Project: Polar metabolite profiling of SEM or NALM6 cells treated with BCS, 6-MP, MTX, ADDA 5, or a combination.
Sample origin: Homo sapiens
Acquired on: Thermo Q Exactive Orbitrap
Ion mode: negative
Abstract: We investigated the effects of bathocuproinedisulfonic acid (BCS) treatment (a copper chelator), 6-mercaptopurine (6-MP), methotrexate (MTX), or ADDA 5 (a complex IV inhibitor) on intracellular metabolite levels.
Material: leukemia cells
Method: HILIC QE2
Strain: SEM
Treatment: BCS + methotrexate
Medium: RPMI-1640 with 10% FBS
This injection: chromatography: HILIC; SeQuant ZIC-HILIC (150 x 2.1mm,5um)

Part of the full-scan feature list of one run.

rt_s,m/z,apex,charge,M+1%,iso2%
489,381.049,4.1e6,1,11,-
489,249.062,3.9e6,-,-,-
489,291.053,3.6e6,1,9,-
489,88.004,3.2e6,-,-,-
492,129.021,6.9e6,-,-,-
492,147.031,4.5e6,-,-,-
495,201.053,3.2e7,1,8,1
500,245.043,9.7e6,1,9,-
500,337.059,9.2e6,1,13,2
501,103.004,6.1e7,1,3,1
501,197.988,2.8e7,-,-,-
501,306.052,9.7e6,-,-,-
502,309.064,1.6e7,1,9,2
503,163.026,1.6e8,1,6,1
503,165.041,9.2e7,1,5,1
503,75.009,4.6e6,-,-,-
503,308.051,4.1e6,1,16,-
503,308.067,3.9e6,-,-,-
503,320.998,3.3e6,1,10,19
504,135.031,3.2e8,1,0,1
504,279.053,5.7e7,1,10,2
504,136.035,1.5e7,-,-,-
504,278.057,1.5e7,-,-,-
504,173.010,4.3e6,-,-,-
504,327.057,3.5e6,1,11,-
505,307.048,3.8e7,-,-,-
508,357.058,3.4e6,1,15,3
510,281.051,3.3e6,1,10,-
511,87.009,8.5e6,-,-,-
511,309.046,6.5e6,1,9,-
513,99.009,4.0e6,-,-,-
513,88.040,3.1e6,-,-,-
514,190.037,1.7e7,1,6,2
514,145.009,5.9e6,-,-,-
514,144.969,4.0e6,-,-,-
514,289.037,3.7e6,1,10,-
515,317.032,3.2e6,1,11,1
517,299.022,3.8e6,1,6,-
519,145.015,1.4e9,1,6,1
519,115.005,5.0e7,1,5,1
519,291.036,1.9e7,-,-,-
519,87.009,1.5e7,1,3,-
519,337.041,7.0e6,-,-,-
519,345.027,5.3e6,1,11,2
519,363.038,4.8e6,1,15,-
519,180.992,4.6e6,-,-,-
519,143.000,3.5e6,-,-,-
520,71.014,8.7e6,-,-,-
521,391.033,1.0e7,1,13,2
522,191.021,3.3e7,1,7,2
522,145.010,8.3e6,-,-,-
523,129.021,2.4e7,1,6,-
523,383.047,4.7e6,1,13,4
524,335.044,1.5e7,1,11,-
524,334.048,3.8e6,-,-,-
526,226.997,3.4e6,1,10,33
529,365.054,8.5e6,1,12,2
529,231.063,3.9e6,-,-,-
530,195.052,4.9e6,1,7,-
530,161.010,3.4e6,1,7,-
532,165.042,1.7e8,1,6,1
533,338.078,1.0e7,-,-,-
533,339.074,4.1e7,1,12,3
535,371.020,3.4e6,-,-,-
538,265.057,8.4e6,1,10,2
539,394.966,2.7e7,1,17,8
539,335.044,5.1e6,1,11,-
539,306.986,4.6e6,1,12,8
539,363.038,3.5e6,-,-,-
539,169.015,3.7e6,1,9,-
546,343.042,3.3e6,-,-,-
547,101.025,5.4e6,-,-,-
550,375.038,7.0e6,1,12,2
550,119.036,3.5e6,-,-,-
551,175.032,2.5e7,-,-,-
552,124.009,1.5e7,1,2,-
552,145.063,1.5e7,1,5,-
555,87.009,3.1e7,-,-,-
555,175.019,3.0e7,-,-,-
558,175.018,2.6e7,-,-,-
558,174.963,1.4e7,1,8,-
560,115.005,1.3e8,1,5,1
560,351.057,4.3e7,-,-,-
560,113.026,8.1e6,-,-,-
561,175.026,3.4e9,1,7,1
561,127.005,1.0e7,-,-,-
561,373.039,7.7e6,-,-,-
561,331.072,5.0e6,-,-,-
563,71.014,4.5e6,-,-,-
563,174.018,4.4e6,-,-,-
564,352.061,6.2e6,-,-,-
564,306.985,3.9e6,1,16,-
565,261.073,5.4e6,-,-,-
566,359.043,1.6e7,-,-,-
566,358.047,5.3e6,-,-,-
567,175.018,2.1e7,-,-,-
569,175.019,4.2e7,-,-,-
571,277.057,7.5e6,1,13,4
571,327.047,4.7e6,1,14,2
571,254.992,3.4e6,1,3,-
576,375.038,6.2e6,1,16,4
576,381.981,3.3e6,1,17,-
577,367.052,1.5e7,1,13,3
577,385.063,4.2e6,1,15,-
577,305.052,3.2e6,-,-,-
580,146.047,1.3e8,1,6,1
580,128.037,2.7e7,1,5,-
580,102.056,3.9e6,-,-,-
583,138.021,8.1e6,1,7,-
584,309.019,4.8e6,-,-,-
585,96.970,6.0e6,-,-,-
586,182.060,6.1e6,1,6,-
590,174.042,4.6e6,1,7,-
596,75.009,9.3e6,-,-,-
597,503.055,5.2e7,1,20,8
597,304.061,3.0e7,1,11,5
597,435.079,9.9e6,1,18,4
597,506.058,5.4e6,1,17,8
598,153.998,4.5e7,1,6,4
599,197.987,3.9e7,1,8,4
601,171.008,3.7e7,1,3,-
602,363.034,3.1e6,1,10,5
602,75.009,1.7e7,1,2,1
602,431.077,9.4e6,1,20,-
603,475.067,7.1e6,1,20,4
608,87.009,1.6e7,-,-,-
609,426.023,4.8e6,1,12,5
611,164.058,1.5e7,1,6,-
615,277.944,8.1e6,1,7,10
615,606.075,6.8e6,1,20,5
618,130.024,4.1e6,-,-,-
618,117.021,4.1e6,-,-,-
620,87.009,4.0e7,1,3,1
620,165.042,1.3e7,-,-,-
620,401.058,1.0e7,1,13,4
620,101.025,8.4e6,1,4,-
620,426.955,6.4e6,1,18,8
621,147.031,9.5e7,1,6,1
621,191.021,7.9e7,1,7,-
621,129.021,6.8e7,-,-,-
621,209.031,2.6e7,1,7,-
621,419.068,8.4e6,1,15,-
621,85.029,7.7e6,1,4,3
621,383.047,6.8e6,1,14,3
623,409.044,1.9e7,1,14,4
623,111.010,1.4e7,1,6,1
623,427.054,1.3e7,1,13,4
623,99.009,9.7e6,1,4,-
623,408.047,5.1e6,-,-,-
623,83.014,4.1e6,1,4,-
623,426.058,3.4e6,-,-,-
624,391.033,8.6e6,1,13,4
624,75.009,6.0e6,-,-,-
627,87.009,4.2e7,-,-,-
628,75.009,2.1e7,-,-,-
630,105.020,1.1e7,-,-,-
631,425.039,6.9e6,1,15,-
631,407.028,7.3e6,1,14,-
634,163.026,3.3e7,1,5,1
634,75.009,2.8e7,1,2,1
634,207.015,2.8e7,1,7,2
634,105.020,1.4e7,-,-,-
634,87.009,1.4e7,-,-,-
634,415.037,3.4e6,1,14,4
636,422.027,3.8e6,-,-,-
637,423.023,1.4e7,1,15,-
640,245.972,3.3e6,1,8,-
645,427.054,3.7e6,1,15,4
650,393.012,6.0e6,1,12,-
651,179.057,2.4e7,1,6,1
651,105.020,2.2e7,1,3,1
651,363.002,3.6e6,1,11,3
652,133.016,1.7e7,1,5,-
655,273.073,3.8e6,1,11,2
670,423.023,8.9e7,1,13,4
671,422.027,2.2e7,-,-,-
671,527.958,6.3e6,1,23,-
671,135.031,3.0e8,1,0,1
671,207.015,5.1e7,1,7,-
671,505.989,2.2e7,1,11,3
671,136.035,1.4e7,-,-,-
671,75.009,5.5e6,-,-,-
671,565.049,4.4e6,1,17,4
671,426.022,3.2e6,-,-,-
673,263.475,5.4e6,2,24,-
679,105.020,5.4e6,-,-,-
685,132.032,2.7e7,1,4,1
685,105.020,6.6e6,-,-,-
686,175.037,1.8e7,1,6,1
695,422.039,3.2e6,1,9,-
696,145.016,3.4e6,1,7,-
699,335.007,4.5e6,1,11,3
699,119.000,1.1e7,1,4,1
708,166.045,3.3e6,-,-,-
709,425.039,7.6e6,1,13,-
710,88.988,3.3e6,-,-,-
712,427.054,9.7e6,1,13,3
713,165.042,6.5e7,-,-,-
713,209.031,2.4e7,1,8,-
717,88.988,6.8e7,1,2,1
